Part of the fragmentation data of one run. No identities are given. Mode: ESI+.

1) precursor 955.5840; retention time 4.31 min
Dominant (>50%): 955.5808
Minor (<15%): 953.5483 951.6299 951.5176 133.0855 563.2813 951.3986 953.6260 89.0571 475.2368

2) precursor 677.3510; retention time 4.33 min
Dominant (>50%): 677.3517
Minor (<15%): 675.3949 674.3775 89.0600 673.4091 243.1174 133.0851 657.3698 674.8488 660.3893

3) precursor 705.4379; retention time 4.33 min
Dominant (>50%): 705.4378
Minor (<15%): 703.4264 702.4070 703.3475 199.1320 215.1276 702.3203 277.0971 217.1073 525.1912

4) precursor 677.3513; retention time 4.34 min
Dominant (>50%): 677.3508
Minor (<15%): 675.3943 674.3787 171.0657 674.3165 89.0591 243.1242 674.4248 347.1570 133.0898

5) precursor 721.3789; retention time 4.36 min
Dominant (>50%): 721.3792
Minor (<15%): 719.4210 718.4260 717.4191 718.3763 133.0871 89.0598 215.0879 134.0886 177.1110

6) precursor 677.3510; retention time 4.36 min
Dominant (>50%): 677.3513
Intermediate (15-50%): 675.3905
Minor (<15%): 674.3760 133.0870 200.1019 177.1153 657.3665 642.8564 169.0861 199.0916

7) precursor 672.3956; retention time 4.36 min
Dominant (>50%): 672.3944
Intermediate (15-50%): 133.0846 655.3696 669.3406 105.0712 89.0598 670.3576 656.3798
Minor (<15%): 215.0620 163.0740

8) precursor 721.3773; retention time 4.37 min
Dominant (>50%): 721.3773
Minor (<15%): 719.4214 199.0936 718.4304 717.4182 701.4029 259.1209 331.1739 303.1523 463.2646

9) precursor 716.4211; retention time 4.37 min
Dominant (>50%): 716.4245
Intermediate (15-50%): 699.3893 133.0889 137.0596 700.3939
Minor (<15%): 215.1320 391.2058 539.2884 89.0600 165.0900

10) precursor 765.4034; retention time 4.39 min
Dominant (>50%): 765.4032
Minor (<15%): 763.4406 761.4584 762.4515 133.0878 199.0938 347.1733 507.2775 419.2242 391.1888

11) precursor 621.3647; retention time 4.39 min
Dominant (>50%): 621.3629 540.0042
Intermediate (15-50%): 618.3551 619.3588 618.8602 477.9883 245.9368 475.9940 393.9722 287.9487

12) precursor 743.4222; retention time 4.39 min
Dominant (>50%): 743.4268 177.1125 89.0606
Intermediate (15-50%): 137.0595 133.0871 741.3934 285.1492 105.0706 131.0816 175.0970

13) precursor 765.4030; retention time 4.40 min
Dominant (>50%): 765.4025
Minor (<15%): 763.4142 761.4473 762.4587 243.1208 744.4252 762.8777 89.0590 419.2283 479.2397

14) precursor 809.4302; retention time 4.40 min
Dominant (>50%): 809.4283
Minor (<15%): 807.4422 805.4761 806.4868 287.1479 271.1498 463.2552 551.3001 133.0878 285.1465

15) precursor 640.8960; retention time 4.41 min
Dominant (>50%): 199.1319 239.1636 564.3269 321.2442
Intermediate (15-50%): 639.3640 133.0883 177.1167 639.2975 553.3000 544.3161

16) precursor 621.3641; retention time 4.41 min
Dominant (>50%): 621.3652 540.0069
Intermediate (15-50%): 618.3533 619.3506 331.9536 558.0198 393.9691 618.8558 245.9343 477.9897

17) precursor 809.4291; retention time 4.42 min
Dominant (>50%): 809.4297
Minor (<15%): 807.4341 805.4734 806.4811 567.3052 287.1516 89.0586 805.3948 463.2488 435.2141

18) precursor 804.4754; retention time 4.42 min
Dominant (>50%): 804.4744
Intermediate (15-50%): 133.0847 137.0613 787.4395
Minor (<15%): 89.0604 105.0704 802.4813 435.2285 271.1572 801.4424

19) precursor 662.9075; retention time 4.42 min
Dominant (>50%): 199.1357 239.1680 636.8864 321.2497 661.3856
Intermediate (15-50%): 659.3930 659.3619 660.3464 339.2538 660.4077

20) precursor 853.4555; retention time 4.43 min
Dominant (>50%): 853.4565
Minor (<15%): 851.4630 849.5005 850.5031 287.1492 595.3242 137.0620 199.0926 523.2735 435.2177

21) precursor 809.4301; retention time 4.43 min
Dominant (>50%): 809.4297
Minor (<15%): 807.4282 806.4882 805.4791 807.5241 805.4124 171.0614 243.1170 479.2487 134.0917

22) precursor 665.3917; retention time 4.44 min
Dominant (>50%): 665.3890
Intermediate (15-50%): 662.3843 662.8808
Minor (<15%): 663.3988 663.3668 199.1298 321.2422 566.8303 636.3831 135.1173

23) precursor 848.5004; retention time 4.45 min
Dominant (>50%): 848.4983
Intermediate (15-50%): 137.0597 105.0706 215.1279 89.0576
Minor (<15%): 846.5076 133.0876 163.0748 285.1512 846.4219

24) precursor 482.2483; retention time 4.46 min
Dominant (>50%): 482.2502
Intermediate (15-50%): 105.0712 479.2410 479.7458
Minor (<15%): 144.0775 480.2469 137.0610 133.0887 183.0969 89.0576

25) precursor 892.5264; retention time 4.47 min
Dominant (>50%): 892.5247
Intermediate (15-50%): 137.0621 890.5192 133.0877 177.1130 889.5074
Minor (<15%): 89.0603 567.2936 87.0449 105.0706

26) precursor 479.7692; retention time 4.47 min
Dominant (>50%): 105.0698
Intermediate (15-50%): 477.2861 133.0866 177.1124 188.1023 137.0577
Minor (<15%): 106.0742 477.2234 221.1380 166.0952

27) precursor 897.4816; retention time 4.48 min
Dominant (>50%): 897.4829 895.4906
Minor (<15%): 893.5217 894.5198 876.5121 881.4288 639.3568 133.0883 271.1554 414.6963

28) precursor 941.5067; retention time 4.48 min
Dominant (>50%): 941.5099
Intermediate (15-50%): 939.5178
Minor (<15%): 937.5373 938.5595 939.6058 137.0586 177.1159 419.2253 751.3910 684.3770

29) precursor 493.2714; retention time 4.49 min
Dominant (>50%): 105.0701
Intermediate (15-50%): 137.0595 89.0612
Minor (<15%): 133.0870 491.2670 210.1168 166.0907 177.1090 490.2380 491.2323

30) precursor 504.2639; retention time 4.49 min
Dominant (>50%): 504.2622
Intermediate (15-50%): 105.0703 501.2526
Minor (<15%): 501.7515 133.0851 502.2866 144.0750 177.1103 210.1164 89.0604

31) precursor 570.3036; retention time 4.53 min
Dominant (>50%): 570.3003
Intermediate (15-50%): 105.0712 567.2824 568.2991 133.0870
Minor (<15%): 567.8274 567.7922 137.0581 215.1296 567.8707

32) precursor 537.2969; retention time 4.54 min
Dominant (>50%): 535.3259 105.0691
Intermediate (15-50%): 133.0876 215.1277 89.0587 535.2866 534.3079
Minor (<15%): 527.2945 131.0887 219.1130

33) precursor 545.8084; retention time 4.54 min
Dominant (>50%): 105.0705 215.1292 543.2977 545.8083 89.0602
Intermediate (15-50%): 133.0867 544.2852 137.0626 177.1117 537.8041

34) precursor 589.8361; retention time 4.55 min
Dominant (>50%): 587.3354 215.1267 589.8364
Intermediate (15-50%): 133.0817 105.0711 588.2990 125.0954 571.3110 582.3315 89.0594

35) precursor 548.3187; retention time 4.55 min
Dominant (>50%): 215.1282 125.0968 105.0683 177.1123 546.2988 545.2773 89.0621
Intermediate (15-50%): 545.8007 221.1385 133.0887

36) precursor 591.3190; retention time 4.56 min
Dominant (>50%): 591.3188 215.1288
Intermediate (15-50%): 589.3050 588.3033 199.1343 133.0847
Minor (<15%): 588.8416 588.8065 105.0690 137.0634

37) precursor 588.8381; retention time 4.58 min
Dominant (>50%): 215.1286
Intermediate (15-50%): 587.3346 133.0850 125.0927 199.1364 177.1137
Minor (<15%): 89.0590 259.1541 216.1296 303.1752

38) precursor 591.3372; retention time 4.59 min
Dominant (>50%): 215.1275
Intermediate (15-50%): 589.3130 89.0599 588.3113 133.0854 216.1308 589.3670 588.8169 125.0987 121.0771

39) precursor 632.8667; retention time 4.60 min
Dominant (>50%): 215.1290
Intermediate (15-50%): 631.3297 629.3486 216.1359 615.3418 630.3436 630.4246 133.0881
Minor (<15%): 125.0968 227.1299

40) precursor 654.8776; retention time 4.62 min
Dominant (>50%): 215.1286
Intermediate (15-50%): 654.8761 653.3589 189.1128 259.1562
Minor (<15%): 133.0878 653.3217 216.1332 89.0606 637.3730

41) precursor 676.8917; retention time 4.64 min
Dominant (>50%): 215.1299
Intermediate (15-50%): 676.8952 133.0859 675.3643 347.2067 125.0947 216.1284 89.0627 674.3352 199.1334

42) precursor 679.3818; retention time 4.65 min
Dominant (>50%): 679.3731 215.1259 677.3915
Intermediate (15-50%): 676.8810 133.0872 89.0613 121.0758
Minor (<15%): 259.1551 676.3850 125.0940

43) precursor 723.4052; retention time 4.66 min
Dominant (>50%): 723.3978 215.1272 721.4077
Intermediate (15-50%): 133.0838 720.9138 216.1328 720.3723 184.0746 177.1136 720.4002

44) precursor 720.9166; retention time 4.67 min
Dominant (>50%): 215.1285
Intermediate (15-50%): 719.3914 717.4047 133.0832 720.9255 177.1112 419.2381 184.0718 303.1855 718.4238

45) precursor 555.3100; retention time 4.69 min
Dominant (>50%): 555.3148
Intermediate (15-50%): 552.2949 133.0877 553.3239
Minor (<15%): 189.1105 87.0454 277.2254 539.2837 227.1251 89.0588

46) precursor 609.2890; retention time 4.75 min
Dominant (>50%): 609.2889
Intermediate (15-50%): 606.3556 607.3195 591.8427
Minor (<15%): 607.2704 606.8384 199.1317 133.0909 606.7969 215.1255

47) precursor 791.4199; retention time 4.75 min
Dominant (>50%): 791.4163
Minor (<15%): 788.4634 787.4288 789.4481 787.4840 395.2138 713.3816 199.1330 223.1264 788.9600

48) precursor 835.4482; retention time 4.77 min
Dominant (>50%): 835.4463
Minor (<15%): 833.4385 831.5052 831.4568 361.2407 832.4993 171.1381 209.1273 761.5073 357.2685

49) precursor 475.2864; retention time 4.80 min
Dominant (>50%): 475.2913
Minor (<15%): 473.2531 165.0949 133.0870 81.0712 316.1549 156.0880 83.0486 89.0606 177.1108

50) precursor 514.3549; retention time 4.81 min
Dominant (>50%): 171.1400
Intermediate (15-50%): 512.2863 133.0854 514.3547 511.3139 83.0508 199.1346 497.3307 479.2987 215.1263

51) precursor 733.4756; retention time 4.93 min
Dominant (>50%): 733.4720
Intermediate (15-50%): 731.4195 730.4219 730.5345 215.1281
Minor (<15%): 731.9346 730.9188 239.1752 401.2267 729.4386

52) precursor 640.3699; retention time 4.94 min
Dominant (>50%): 640.3701
Intermediate (15-50%): 637.3769 637.3232 133.0876 89.0596 637.8610 561.8325 215.1367 638.3368 199.1312

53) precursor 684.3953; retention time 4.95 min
Dominant (>50%): 684.3952 681.3508
Intermediate (15-50%): 215.1272 682.3849 681.8921
Minor (<15%): 89.0616 672.3790 133.0863 602.3210 682.8870

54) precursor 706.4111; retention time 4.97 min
Dominant (>50%): 706.4105
Intermediate (15-50%): 703.9263 215.1292 704.4362 703.4082 199.1330 704.9075
Minor (<15%): 167.1102 687.3745 704.3698

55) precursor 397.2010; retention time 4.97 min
Dominant (>50%): 397.2023
Minor (<15%): 235.1619 295.2168 395.1835 225.1169 191.1548 125.1000 169.0482 322.1357 168.1797

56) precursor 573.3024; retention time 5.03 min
Dominant (>50%): 573.3037
Minor (<15%): 387.2395 557.3350 227.1285 245.1407 571.3559 125.0958 189.1098 571.2983 539.3242

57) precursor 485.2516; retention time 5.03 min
Dominant (>50%): 485.2500
Minor (<15%): 483.2820 211.1045 267.1613 340.2974 133.0916 119.0861 125.0602 345.6706 139.0760

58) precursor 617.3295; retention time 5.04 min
Dominant (>50%): 617.3281
Minor (<15%): 540.0057 615.3748 245.9365 413.9755 614.3546 287.9429 246.9242 477.9861 227.1292

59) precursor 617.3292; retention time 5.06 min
Dominant (>50%): 617.3297
Minor (<15%): 540.0086 245.9362 615.3694 227.1293 614.3728 415.2297 477.9855 393.9684 413.9813

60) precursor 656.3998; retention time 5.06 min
Dominant (>50%): 656.3994
Intermediate (15-50%): 639.3668 640.3743 105.0706 653.3534 133.0854 225.1284
Minor (<15%): 654.3644 199.1321 269.1532

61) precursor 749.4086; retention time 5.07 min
Dominant (>50%): 749.4070
Minor (<15%): 746.4525 745.4579 747.4673 747.4288 215.1267 105.0699 243.1246 729.4531 419.2277

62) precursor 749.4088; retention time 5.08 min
Dominant (>50%): 749.4086
Minor (<15%): 745.4592 747.3867 746.4507 133.0860 747.4645 225.1252 729.4268 215.1300 551.3024

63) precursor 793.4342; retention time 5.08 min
Dominant (>50%): 793.4356
Minor (<15%): 789.4844 790.4858 791.4758 89.0612 791.4050 199.1329 287.1456 225.1277 215.1269

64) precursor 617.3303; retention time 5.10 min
Dominant (>50%): 617.3300
Minor (<15%): 615.3284 245.9353 614.3606 540.0038 615.3781 597.3600 247.9337 393.9700 351.9591

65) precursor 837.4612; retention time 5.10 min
Dominant (>50%): 837.4606
Minor (<15%): 833.5071 834.5049 133.0855 835.5154 835.4250 227.1335 833.3987 183.1036 221.1361

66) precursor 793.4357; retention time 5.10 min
Dominant (>50%): 793.4351
Minor (<15%): 789.4827 790.4872 791.4681 133.0866 479.2418 463.2433 331.1749 270.1578 375.2044

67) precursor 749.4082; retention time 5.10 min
Dominant (>50%): 749.4084
Minor (<15%): 215.1284 747.4692 746.4535 745.4561 747.3933 243.1187 507.2805 419.2203 133.0872

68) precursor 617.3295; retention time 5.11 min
Dominant (>50%): 617.3292
Minor (<15%): 615.3182 614.3828 540.0030 597.3486 393.9734 585.3273 133.0866 477.9901 177.1093

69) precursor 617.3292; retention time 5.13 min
Dominant (>50%): 617.3293
Minor (<15%): 540.0060 614.3776 558.0170 133.0871 614.3453 615.3192 477.9907 227.1286 615.3546

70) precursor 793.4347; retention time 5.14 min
Dominant (>50%): 793.4348
Minor (<15%): 789.4834 790.4831 791.4191 791.4829 133.0863 773.4567 287.1433

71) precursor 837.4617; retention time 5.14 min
Dominant (>50%): 837.4612
Minor (<15%): 833.5055 834.5112 835.4510 133.0870 243.1184 375.2005 611.3297 121.0612 89.0583

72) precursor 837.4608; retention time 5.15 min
Dominant (>50%): 837.4609
Minor (<15%): 833.5056 834.5124 835.4532 835.5116 816.4821 121.0650 133.0855 331.1747 419.2298

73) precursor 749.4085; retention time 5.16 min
Dominant (>50%): 749.4088
Minor (<15%): 746.4554 745.4513 747.3966 747.4620 215.1292 271.1520 479.2483 133.0885 747.3449

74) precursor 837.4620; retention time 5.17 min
Dominant (>50%): 837.4604
Minor (<15%): 833.5070 834.5085 835.4467 835.5109 89.0600 507.2744 105.0687

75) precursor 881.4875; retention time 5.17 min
Dominant (>50%): 881.4864
Minor (<15%): 877.5338 878.5410 879.4776 121.0657 133.0856 89.0606 105.0689 860.5146 479.2449

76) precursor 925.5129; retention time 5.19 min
Dominant (>50%): 925.5128
Minor (<15%): 921.5596 922.5516 923.5729 331.1730 923.5121 105.0707 89.0628 699.3814 259.1160

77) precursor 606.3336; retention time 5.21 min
Dominant (>50%): 606.3303
Intermediate (15-50%): 603.8486 604.3510 133.0870 105.0700 603.3199
Minor (<15%): 177.1129 89.0606 121.0662 221.1395

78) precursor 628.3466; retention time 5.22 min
Dominant (>50%): 628.3427
Intermediate (15-50%): 626.3638 625.8636 177.1108
Minor (<15%): 133.0867 105.0705 625.3298 626.3183 89.0585 121.0635

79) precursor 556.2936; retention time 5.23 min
Dominant (>50%): 556.2979
Intermediate (15-50%): 536.2963 536.8038 554.3283 223.1131 553.3318 105.0679 144.0759 553.2945 323.2567

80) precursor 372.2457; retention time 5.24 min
Dominant (>50%): 372.2432 356.2104
Intermediate (15-50%): 268.2660 123.1192
Minor (<15%): 340.1743 149.1329 357.2368 249.2209 235.1331 174.0742

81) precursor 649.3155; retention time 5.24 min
Dominant (>50%): 649.3227
Intermediate (15-50%): 646.4092 647.3514 646.3643 646.8669 105.0708 89.0596 133.0849 249.1129 199.1331

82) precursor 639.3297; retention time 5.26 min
Dominant (>50%): 639.3389
Intermediate (15-50%): 636.3864 637.3197 636.8820 637.3851
Minor (<15%): 105.0706 89.0552 171.0691 257.1730 147.1174

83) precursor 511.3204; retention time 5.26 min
Dominant (>50%): 511.3254
Intermediate (15-50%): 509.3029 508.2857
Minor (<15%): 492.2708 287.1698 207.1064 182.1283 258.1685 457.2890 226.2147

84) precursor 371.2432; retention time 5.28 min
Dominant (>50%): 371.2427
Intermediate (15-50%): 356.2142 357.2216 268.2647 369.3157 227.1054 127.1111 223.0788 125.0985 369.2630

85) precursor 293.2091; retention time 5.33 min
Dominant (>50%): 293.2075
Intermediate (15-50%): 275.2033
Minor (<15%): 137.0972 277.2137 277.0905 235.0474 154.0358 109.0954 193.1379 149.1310

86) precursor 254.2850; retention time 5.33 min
Dominant (>50%): 254.2863
Minor (<15%): 93.0721 101.0260 230.1298 214.1187 225.1820 191.1773 237.1012 157.1026 237.1673

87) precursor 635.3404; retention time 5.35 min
Dominant (>50%): 635.3392 633.3553 633.3044
Intermediate (15-50%): 632.3686 632.8603 215.1270
Minor (<15%): 133.0830 633.8240 283.1742 615.3800

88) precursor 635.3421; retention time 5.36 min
Dominant (>50%): 633.2995 633.3677 635.3397
Intermediate (15-50%): 133.0856 325.2704 631.8680
Minor (<15%): 632.3872 632.3238 319.2219 632.8553

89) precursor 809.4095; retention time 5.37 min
Dominant (>50%): 809.4125
Intermediate (15-50%): 805.4501 807.4582
Minor (<15%): 807.4999 806.9641 806.4760 199.1271 805.9340 709.4775 303.1353

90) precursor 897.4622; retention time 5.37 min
Dominant (>50%): 897.4623
Minor (<15%): 895.5543 893.5299 894.5485 894.6111 894.4795 401.2089 833.5185 302.1893 875.4619

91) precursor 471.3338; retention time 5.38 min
Dominant (>50%): 471.3335
Intermediate (15-50%): 405.1603
Minor (<15%): 469.2909 423.1765 428.1743 293.1978 230.1351 97.1016 209.0748 369.1424

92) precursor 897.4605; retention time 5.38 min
Dominant (>50%): 897.4574
Intermediate (15-50%): 895.5457 894.5391
Minor (<15%): 893.5071 894.0023 797.5256 894.4296 895.4375 893.4412 876.4813

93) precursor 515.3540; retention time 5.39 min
Dominant (>50%): 515.3558
Intermediate (15-50%): 513.3381
Minor (<15%): 105.0353 125.0554 133.0883 512.3535 259.1524 512.7448 139.1123 177.0905

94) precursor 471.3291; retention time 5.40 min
Dominant (>50%): 471.3292
Intermediate (15-50%): 405.1624 469.3154 423.1746
Minor (<15%): 428.1779 387.1496 453.3296 109.1033 337.2145 435.3170

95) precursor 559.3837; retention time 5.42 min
Dominant (>50%): 559.3821
Minor (<15%): 557.3212 557.3661 227.1272 205.1292 417.2314 295.2304 87.0451 133.0845 541.3429

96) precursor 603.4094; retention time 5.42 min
Dominant (>50%): 603.4077
Minor (<15%): 601.3835 601.3374 215.1273 600.3692 227.1295 399.2356 569.3306 199.1266 570.3375

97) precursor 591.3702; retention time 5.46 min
Dominant (>50%): 591.3640
Intermediate (15-50%): 589.3385 177.1155 588.3263
Minor (<15%): 589.4407 588.4182 588.3761 105.0725 589.4074 588.8456

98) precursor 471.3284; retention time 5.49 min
Dominant (>50%): 471.3298
Intermediate (15-50%): 469.3141
Minor (<15%): 341.1960 469.2409 468.3110 303.2321 453.3432 274.1848 173.1267 319.2299

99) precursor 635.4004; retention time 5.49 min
Dominant (>50%): 635.3983 633.3786
Intermediate (15-50%): 632.3574 177.1110 632.3901 133.0813 105.0714 89.0570 633.8411 632.8607

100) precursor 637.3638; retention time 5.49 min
Dominant (>50%): 635.3912 637.3565
Minor (<15%): 634.3531 634.3821 87.0454 177.1113 265.1651 133.0845 119.0842 166.0899

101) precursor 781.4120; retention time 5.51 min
Dominant (>50%): 781.4164
Minor (<15%): 779.5059 779.4908 778.4136 778.4603 779.4216 763.4003 271.1516 777.4429 177.1172

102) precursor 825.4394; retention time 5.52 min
Dominant (>50%): 825.4410
Intermediate (15-50%): 823.5341 823.4834
Minor (<15%): 822.5185 133.0867 822.4803 821.5078 215.1268 199.1327 807.4116

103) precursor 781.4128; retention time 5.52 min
Dominant (>50%): 781.4135
Intermediate (15-50%): 779.5087 779.4269
Minor (<15%): 777.4722 778.4302 133.0791 89.0592 778.4834 105.0714 271.1544

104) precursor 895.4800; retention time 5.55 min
Dominant (>50%): 895.4821
Intermediate (15-50%): 893.5298
Minor (<15%): 891.5190 892.5696 503.2433 551.2969 874.5009 851.5471 335.2179 89.0617

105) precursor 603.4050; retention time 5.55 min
Dominant (>50%): 603.4055
Intermediate (15-50%): 601.3875 600.3264
Minor (<15%): 600.8167 600.3741 133.0844 87.0453 598.3440 459.2581 339.2110

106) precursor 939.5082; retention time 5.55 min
Dominant (>50%): 939.5048
Minor (<15%): 937.4929 935.5809 935.4871 936.5496 936.0389 935.4381 937.5499 89.0589 105.0718

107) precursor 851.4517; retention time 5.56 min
Dominant (>50%): 851.4517
Intermediate (15-50%): 847.4970 848.4677
Minor (<15%): 849.4675 848.4978 847.5417 848.9851 847.9831 831.4709 215.1296

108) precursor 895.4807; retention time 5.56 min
Dominant (>50%): 895.4859
Intermediate (15-50%): 892.5265 893.4973 891.5318
Minor (<15%): 893.5459 123.0829 893.0148 347.1982 199.1301 520.2121

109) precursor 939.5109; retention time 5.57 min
Dominant (>50%): 939.5092
Minor (<15%): 937.5523 935.5342 199.0916 375.1955 935.5815 133.0925 531.2580 937.4615 197.1203

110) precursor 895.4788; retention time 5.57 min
Dominant (>50%): 895.4827
Intermediate (15-50%): 892.5157 893.5016
Minor (<15%): 891.5273 892.9926 891.4880 259.1530 215.1272 531.2578 893.4340

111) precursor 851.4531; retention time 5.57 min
Dominant (>50%): 851.4510
Intermediate (15-50%): 849.4918 847.5116
Minor (<15%): 848.4969 215.0867 831.4762 797.4338 215.1248 487.2276 447.2565

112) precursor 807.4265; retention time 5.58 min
Dominant (>50%): 807.4324
Minor (<15%): 805.4854 805.4365 215.1306 804.4835 125.0957 803.4805 265.1610 804.4069 467.2103

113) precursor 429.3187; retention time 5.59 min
Dominant (>50%): 429.3206
Intermediate (15-50%): 427.2977 393.3498 251.1529
Minor (<15%): 121.0576 277.2153 302.1997 290.1566 205.1629 363.3000

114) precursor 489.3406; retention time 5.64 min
Dominant (>50%): 489.3365
Intermediate (15-50%): 407.3372 487.2323 437.1920 133.0874
Minor (<15%): 419.1819 442.1963 89.0598 420.1857 163.1150

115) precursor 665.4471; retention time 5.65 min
Dominant (>50%): 665.4440
Intermediate (15-50%): 663.3409
Minor (<15%): 663.4460 337.2373 663.3962 662.3862 177.1089 133.0857 307.2619 217.1138

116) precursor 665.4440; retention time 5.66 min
Dominant (>50%): 665.4455 663.3356
Minor (<15%): 543.3893 89.0616 662.4075 307.2604 663.4637 133.0845 227.1961 199.1374

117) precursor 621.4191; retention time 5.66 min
Dominant (>50%): 619.3126 621.4189 540.0050
Intermediate (15-50%): 558.0181 245.9354 539.4207 393.9675 289.9409 477.9883
Minor (<15%): 475.9957

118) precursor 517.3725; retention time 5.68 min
Dominant (>50%): 517.3727
Intermediate (15-50%): 184.0736 89.0605 177.1152 515.3528 133.0878
Minor (<15%): 87.0425 199.1262 85.1014 175.0975
